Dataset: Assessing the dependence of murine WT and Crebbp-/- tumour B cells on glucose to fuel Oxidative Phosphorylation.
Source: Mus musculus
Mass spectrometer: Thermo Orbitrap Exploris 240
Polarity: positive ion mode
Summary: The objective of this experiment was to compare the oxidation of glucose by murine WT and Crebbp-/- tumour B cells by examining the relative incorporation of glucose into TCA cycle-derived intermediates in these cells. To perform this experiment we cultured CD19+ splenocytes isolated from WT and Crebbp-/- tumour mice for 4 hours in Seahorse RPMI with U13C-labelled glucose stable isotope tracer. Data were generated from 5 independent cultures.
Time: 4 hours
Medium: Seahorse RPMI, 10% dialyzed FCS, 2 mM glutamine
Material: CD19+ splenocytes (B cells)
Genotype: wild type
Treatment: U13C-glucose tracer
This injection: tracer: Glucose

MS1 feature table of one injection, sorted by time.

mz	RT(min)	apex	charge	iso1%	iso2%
472.176	1.97	6.3e4	-	-	-
123.040	1.97	4.9e4	-	-	-
198.052	1.98	9.5e4	-	-	-
302.305	1.98	5.7e4	-	-	-
252.049	1.98	4.7e4	-	-	-
789.547	1.98	4.6e4	-	-	-
140.071	1.98	4.5e4	-	-	-
212.090	2.01	2.8e5	-	-	-
214.102	2.01	8.4e4	-	-	-
123.055	2.03	8.3e5	1	6	-
103.087	2.03	4.3e5	-	-	-
85.076	2.03	4.2e5	-	-	-
326.378	2.03	3.6e5	-	-	-
89.071	2.03	5.2e4	-	-	-
298.097	2.03	4.7e4	-	-	-
188.092	2.06	1.3e5	-	-	-
627.116	2.06	4.8e4	-	-	-
430.389	2.07	5.2e4	-	-	-
434.039	2.09	6.0e4	-	-	-
74.060	2.10	8.6e5	-	-	-
101.071	2.10	3.2e5	-	-	-
332.331	2.10	4.2e4	-	-	-
134.081	2.15	4.4e4	-	-	-
97.040	2.17	4.4e4	-	-	-
645.127	2.18	4.0e4	-	-	-
103.087	2.20	5.1e5	-	-	-
98.071	2.20	2.4e5	-	-	-
101.071	2.20	1.4e5	-	-	-
279.232	2.23	4.6e4	-	-	-
486.281	2.24	1.3e5	-	-	-
406.203	2.24	6.1e4	-	-	-
416.028	2.24	5.2e4	-	-	-
182.085	2.28	5.0e4	-	-	-
255.232	2.31	6.2e4	-	-	-
211.169	2.32	7.4e4	-	-	-
392.288	2.32	4.9e4	-	-	-
394.046	2.35	5.4e4	-	-	-
267.195	2.35	5.4e4	-	-	-
100.078	2.35	4.9e4	-	-	-
285.185	2.35	4.1e4	-	-	-
103.087	2.38	4.9e5	-	-	-
98.071	2.38	4.4e5	-	-	-
74.060	2.38	4.4e5	-	-	-
151.123	2.40	1.3e5	-	-	-
297.242	2.40	9.2e4	-	-	-
213.185	2.40	6.3e4	-	-	-
267.175	2.40	5.7e4	-	-	-
225.185	2.40	5.7e4	-	-	-
253.180	2.42	5.9e4	-	-	-
185.154	2.42	4.9e4	-	-	-
283.263	2.42	4.7e4	-	-	-
183.138	2.42	4.7e4	-	-	-
228.232	2.42	4.2e4	-	-	-
243.196	2.42	4.1e4	-	-	-
137.107	2.43	3.9e5	-	-	-
295.227	2.43	5.5e4	-	-	-
257.165	2.43	4.5e4	-	-	-
228.196	2.45	5.7e5	-	-	-
405.200	2.45	2.4e5	-	-	-
269.211	2.45	1.2e5	-	-	-
300.253	2.45	6.6e4	-	-	-
277.199	2.45	5.7e4	-	-	-
215.158	2.45	5.5e4	-	-	-
420.332	2.45	5.5e4	-	-	-
297.279	2.45	4.2e4	-	-	-
81.045	2.46	6.6e5	-	-	-
110.071	2.46	4.7e5	-	-	-
99.055	2.46	3.6e5	-	-	-
125.082	2.46	3.0e5	-	-	-
83.060	2.46	2.2e5	-	-	-
300.290	2.46	2.1e5	1	25	-
113.071	2.46	2.0e5	-	-	-
115.087	2.46	1.8e5	-	-	-
140.082	2.46	1.7e5	-	-	-
137.082	2.46	1.4e5	-	-	-
241.180	2.46	1.3e5	-	-	-
87.055	2.46	1.0e5	-	-	-
127.087	2.46	7.3e4	-	-	-
114.066	2.46	7.2e4	-	-	-
316.069	2.46	6.1e4	-	-	-
512.416	2.46	5.6e4	-	-	-
100.074	2.46	5.2e4	-	-	-
285.206	2.46	4.8e4	-	-	-
253.216	2.46	4.4e4	-	-	-
242.158	2.46	4.3e4	-	-	-
122.071	2.48	3.9e5	-	-	-
97.076	2.48	2.3e5	-	-	-
126.103	2.48	1.2e5	-	-	-
90.055	2.48	7.5e4	-	-	-
161.103	2.48	6.6e4	-	-	-
223.169	2.48	6.5e4	-	-	-
282.279	2.48	5.4e4	-	-	-
82.053	2.49	9.0e4	-	-	-
392.207	2.49	5.0e4	-	-	-
600.469	2.49	4.6e4	-	-	-
680.481	2.49	4.3e4	-	-	-
86.097	2.51	2.0e5	-	-	-
109.084	2.51	1.6e5	-	-	-
343.154	2.51	1.4e5	-	-	-
312.326	2.51	9.5e4	-	-	-
686.201	2.51	8.4e4	-	-	-
759.223	2.51	5.6e4	-	-	-
146.980	2.51	5.5e4	-	-	-
388.254	2.51	5.3e4	-	-	-
684.203	2.52	2.1e5	-	-	-
288.144	2.52	1.9e5	-	-	-
212.143	2.52	1.1e5	-	-	-
612.181	2.52	1.1e5	-	-	-
215.128	2.52	1.0e5	-	-	-
526.432	2.52	7.7e4	-	-	-
163.114	2.52	7.3e4	-	-	-
539.163	2.52	6.8e4	-	-	-
452.395	2.52	6.7e4	-	-	-
243.159	2.52	5.4e4	-	-	-
327.170	2.52	4.9e4	-	-	-
311.258	2.52	4.2e4	-	-	-
257.175	2.52	4.1e4	-	-	-
750.544	2.52	4.0e4	-	-	-
249.206	2.54	5.7e5	-	-	-
814.689	2.54	4.2e5	1	29	9
137.115	2.54	2.0e5	-	-	-
332.149	2.54	1.4e5	-	-	-
162.105	2.54	1.1e5	-	-	-
181.134	2.54	1.1e5	-	-	-
315.123	2.54	1.0e5	-	-	-
482.405	2.54	1.0e5	-	-	-
408.369	2.54	9.8e4	-	-	-
251.185	2.54	9.1e4	-	-	-
225.148	2.54	7.1e4	-	-	-
364.342	2.54	6.7e4	-	-	-
255.159	2.54	5.1e4	-	-	-
437.228	2.54	4.7e4	-	-	-
169.122	2.54	4.1e4	-	-	-
401.248	2.55	3.1e5	-	-	-
151.131	2.55	2.1e5	-	-	-
151.087	2.55	1.4e5	-	-	-
144.982	2.55	1.2e5	-	-	-
255.196	2.55	1.1e5	-	-	-
229.199	2.55	1.0e5	-	-	-
424.363	2.55	8.5e4	-	-	-
211.133	2.55	7.7e4	-	-	-
191.154	2.55	5.9e4	-	-	-
147.095	2.55	5.7e4	-	-	-
426.241	2.55	5.5e4	-	-	-
198.053	2.55	5.1e4	-	-	-
279.093	2.55	4.7e4	-	-	-
687.201	2.55	4.5e4	-	-	-
614.484	2.55	4.2e4	-	-	-
94.065	2.55	4.2e4	-	-	-
288.253	2.55	4.2e4	-	-	-
368.265	2.55	4.1e4	-	-	-
322.192	2.55	4.0e4	-	-	-
98.071	2.57	6.8e5	-	-	-
536.166	2.57	6.3e5	1	42	27
85.076	2.57	5.8e5	-	-	-
811.669	2.57	4.0e5	1	51	-
388.197	2.57	2.0e5	1	24	-
336.181	2.57	1.8e5	-	-	-
394.353	2.57	1.5e5	-	-	-
438.379	2.57	1.5e5	-	-	-
227.164	2.57	1.2e5	-	-	-
370.186	2.57	1.2e5	-	-	-
238.092	2.57	1.1e5	-	-	-
136.100	2.57	7.7e4	-	-	-
258.206	2.57	7.2e4	-	-	-
760.221	2.57	4.7e4	-	-	-
136.022	2.57	4.5e4	-	-	-
675.544	2.57	4.5e4	-	-	-
309.227	2.57	4.1e4	-	-	-
813.685	2.58	8.6e5	-	-	-
123.092	2.58	6.4e5	-	-	-
178.159	2.58	4.7e5	-	-	-
193.134	2.58	3.3e5	1	18	26
174.128	2.58	2.2e5	-	-	-
165.102	2.58	2.1e5	-	-	-
611.185	2.58	1.9e5	-	-	-
332.186	2.58	1.9e5	-	-	-
146.084	2.58	1.7e5	-	-	-
170.096	2.58	1.5e5	-	-	-
239.149	2.58	1.4e5	-	-	-
251.103	2.58	1.4e5	-	-	-
232.112	2.58	1.2e5	-	-	-
360.181	2.58	1.0e5	-	-	-
758.222	2.58	9.9e4	-	-	-
380.337	2.58	9.0e4	-	-	-
336.311	2.58	8.9e4	-	-	-
283.227	2.58	8.6e4	-	-	-
189.139	2.58	8.2e4	-	-	-
701.560	2.58	8.1e4	-	-	-
269.248	2.58	8.0e4	-	-	-
207.149	2.58	7.9e4	-	-	-
468.390	2.58	7.9e4	-	-	-
272.222	2.58	7.4e4	-	-	-
570.458	2.58	6.5e4	-	-	-
239.201	2.58	6.0e4	-	-	-
78.175	2.58	5.1e4	-	-	-
313.176	2.60	8.2e5	1	16	-
195.123	2.60	3.7e5	-	-	-
466.329	2.60	2.4e5	-	-	-
602.349	2.60	1.5e5	-	-	-
685.204	2.60	1.4e5	-	-	-
266.233	2.60	1.3e5	-	-	-
111.055	2.60	1.2e5	-	-	-
250.209	2.60	1.1e5	-	-	-
133.076	2.60	1.1e5	-	-	-
133.079	2.60	9.7e4	-	-	-
243.149	2.60	9.6e4	-	-	-
198.128	2.60	9.1e4	-	-	-
331.202	2.60	8.8e4	-	-	-
300.202	2.60	8.6e4	-	-	-
286.238	2.60	8.6e4	-	-	-
314.269	2.60	8.3e4	-	-	-
117.102	2.60	6.7e4	-	-	-
267.232	2.60	4.9e4	-	-	-
518.322	2.62	7.7e5	1	33	-
546.354	2.62	7.4e5	1	28	-
707.428	2.62	7.2e5	1	40	-
735.460	2.62	6.9e5	1	35	-
343.296	2.62	5.8e5	-	-	-
304.312	2.62	5.8e5	-	-	-
168.123	2.62	5.3e5	-	-	-
454.293	2.62	4.9e5	-	-	-
110.060	2.62	4.4e5	-	-	-
438.298	2.62	4.4e5	-	-	-
480.345	2.62	4.3e5	-	-	-
124.087	2.62	3.8e5	-	-	-
508.376	2.62	3.4e5	-	-	-
212.164	2.62	3.1e5	-	-	-
240.171	2.62	3.1e5	-	-	-
398.327	2.62	2.6e5	-	-	-
544.340	2.62	2.6e5	-	-	-
538.387	2.62	2.4e5	-	-	-
230.175	2.62	2.4e5	-	-	-
244.133	2.62	2.3e5	-	-	-
162.128	2.62	2.2e5	-	-	-
256.166	2.62	2.0e5	-	-	-
297.160	2.62	1.9e5	-	-	-
265.118	2.62	1.8e5	-	-	-
213.149	2.62	1.7e5	-	-	-
112.076	2.62	1.6e5	-	-	-
350.327	2.62	1.5e5	-	-	-
371.327	2.62	1.5e5	-	-	-
254.150	2.62	1.4e5	-	-	-
272.113	2.62	1.4e5	-	-	-
284.295	2.62	1.3e5	-	-	-
426.358	2.62	1.3e5	-	-	-
265.155	2.62	1.2e5	-	-	-
299.160	2.62	1.2e5	-	-	-
492.187	2.62	1.1e5	-	-	-
308.197	2.62	1.1e5	-	-	-
294.134	2.62	1.1e5	-	-	-
421.233	2.62	9.9e4	-	-	-
181.122	2.62	9.7e4	-	-	-
208.170	2.62	9.0e4	-	-	-
318.170	2.62	8.7e4	-	-	-
79.029	2.62	8.4e4	-	-	-
316.176	2.62	8.3e4	-	-	-
283.165	2.62	8.0e4	-	-	-
289.139	2.62	7.6e4	-	-	-
227.128	2.62	7.4e4	-	-	-
278.139	2.62	7.4e4	-	-	-
264.159	2.62	7.3e4	-	-	-
197.117	2.62	7.3e4	-	-	-
230.118	2.62	7.0e4	-	-	-
211.144	2.62	6.8e4	-	-	-
225.112	2.62	6.7e4	-	-	-
226.994	2.62	6.1e4	-	-	-
217.155	2.63	8.2e5	-	-	-
380.174	2.63	7.9e5	-	-	-
394.190	2.63	7.3e5	-	-	-
119.090	2.63	6.8e5	-	-	-
170.118	2.63	6.8e5	-	-	-
344.280	2.63	4.8e5	-	-	-
332.243	2.63	4.4e5	-	-	-
261.121	2.63	4.3e5	-	-	-
231.170	2.63	4.3e5	-	-	-
188.128	2.63	4.3e5	-	-	-
232.118	2.63	4.2e5	-	-	-
309.181	2.63	3.9e5	-	-	-
288.217	2.63	3.7e5	-	-	-
388.306	2.63	3.6e5	-	-	-
126.091	2.63	3.3e5	-	-	-
316.285	2.63	3.3e5	-	-	-
202.107	2.63	3.2e5	-	-	-
340.357	2.63	3.2e5	-	-	-
201.112	2.63	3.2e5	-	-	-
198.112	2.63	3.2e5	-	-	-
183.102	2.63	3.1e5	-	-	-
226.107	2.63	3.0e5	-	-	-
324.144	2.63	2.9e5	-	-	-
251.139	2.63	2.9e5	-	-	-
360.275	2.63	2.8e5	-	-	-
242.118	2.63	2.8e5	-	-	-
242.139	2.63	2.7e5	-	-	-
157.097	2.63	2.5e5	-	-	-
342.202	2.63	2.4e5	-	-	-
172.097	2.63	2.3e5	-	-	-
225.123	2.63	2.2e5	-	-	-
180.102	2.63	2.1e5	-	-	-
272.186	2.63	2.1e5	-	-	-
196.097	2.63	2.1e5	-	-	-
214.107	2.63	2.0e5	-	-	-
224.128	2.63	2.0e5	-	-	-
227.139	2.63	1.9e5	-	-	-
392.192	2.63	1.9e5	-	-	-
210.113	2.63	1.8e5	-	-	-
229.155	2.63	1.8e5	-	-	-
222.112	2.63	1.8e5	-	-	-
209.128	2.63	1.8e5	-	-	-
219.174	2.63	1.8e5	-	-	-
224.092	2.63	1.7e5	-	-	-
399.213	2.63	1.7e5	-	-	-
166.086	2.63	1.6e5	-	-	-
244.118	2.63	1.6e5	-	-	-
161.092	2.63	1.6e5	-	-	-
258.170	2.63	1.6e5	-	-	-
183.113	2.63	1.6e5	-	-	-
208.097	2.63	1.6e5	-	-	-
238.108	2.63	1.5e5	-	-	-
246.134	2.63	1.5e5	-	-	-
187.096	2.63	1.5e5	-	-	-
130.086	2.63	1.5e5	-	-	-
295.165	2.63	1.5e5	-	-	-
286.201	2.63	1.4e5	-	-	-
318.155	2.63	1.4e5	-	-	-
168.102	2.63	1.4e5	-	-	-
254.139	2.63	1.4e5	-	-	-
167.118	2.63	1.4e5	-	-	-
180.066	2.63	1.4e5	-	-	-
212.128	2.63	1.4e5	-	-	-
182.081	2.63	1.3e5	-	-	-
216.159	2.63	1.3e5	-	-	-
300.144	2.63	1.3e5	-	-	-
184.097	2.63	1.2e5	-	-	-
574.317	2.63	1.1e5	-	-	-
200.128	2.63	1.1e5	-	-	-
240.123	2.63	1.1e5	-	-	-
223.144	2.63	1.1e5	-	-	-
216.123	2.63	1.1e5	-	-	-
366.211	2.63	1.1e5	-	-	-
186.112	2.63	1.1e5	-	-	-
182.118	2.63	1.1e5	-	-	-
331.186	2.63	1.1e5	-	-	-
330.264	2.63	1.0e5	-	-	-
296.149	2.63	1.0e5	-	-	-
171.102	2.63	9.8e4	-	-	-
202.144	2.63	9.7e4	-	-	-
215.103	2.63	9.6e4	-	-	-
281.150	2.63	8.9e4	-	-	-
320.171	2.63	8.7e4	-	-	-
156.102	2.63	8.6e4	-	-	-
218.102	2.63	8.4e4	-	-	-
149.060	2.63	8.0e4	-	-	-
374.181	2.63	8.0e4	-	-	-
128.071	2.63	7.9e4	-	-	-
258.153	2.63	7.8e4	-	-	-
143.082	2.63	7.8e4	-	-	-
181.097	2.63	6.9e4	-	-	-
268.154	2.63	6.2e4	-	-	-
304.212	2.65	7.4e5	-	-	-
86.060	2.65	3.7e5	-	-	-
113.071	2.65	3.2e5	-	-	-
168.066	2.65	1.2e5	-	-	-
142.086	2.65	9.5e4	-	-	-
315.301	2.66	2.7e5	1	19	-
198.124	2.66	9.5e4	-	-	-
227.200	2.66	7.0e4	-	-	-
168.113	2.66	5.2e4	-	-	-
246.170	2.68	7.2e5	1	11	-
428.374	2.68	4.7e5	1	28	-
261.160	2.68	9.0e4	-	-	-
440.149	2.68	7.5e4	-	-	-
398.363	2.68	5.2e4	-	-	-
194.085	2.69	8.3e5	-	-	-
280.121	2.69	2.6e5	-	-	-
152.071	2.69	7.6e4	-	-	-
199.108	2.69	4.8e4	-	-	-
212.052	2.69	4.4e4	-	-	-
239.106	2.71	5.0e5	-	-	-
212.088	2.71	2.6e5	-	-	-
150.112	2.71	1.7e5	-	-	-
416.374	2.71	1.1e5	-	-	-
212.083	2.71	6.4e4	-	-	-
372.347	2.72	6.1e4	-	-	-
212.137	2.74	5.9e4	-	-	-
334.311	2.75	2.9e5	1	25	-
550.709	2.75	8.7e4	-	-	-
118.123	2.75	6.0e4	-	-	-
182.190	2.77	5.6e4	-	-	-
256.059	2.79	6.6e4	-	-	-
149.023	2.79	4.9e4	-	-	-
250.051	2.80	4.1e5	-	-	-
656.253	2.80	1.9e5	-	-	-
146.980	2.80	4.2e4	-	-	-
402.358	2.82	7.3e5	1	25	4
445.666	2.82	6.7e4	-	-	-
467.147	2.82	5.0e4	-	-	-
290.196	2.82	4.0e4	-	-	-
339.621	2.83	2.2e5	-	-	-
323.175	2.83	4.6e4	-	-	-
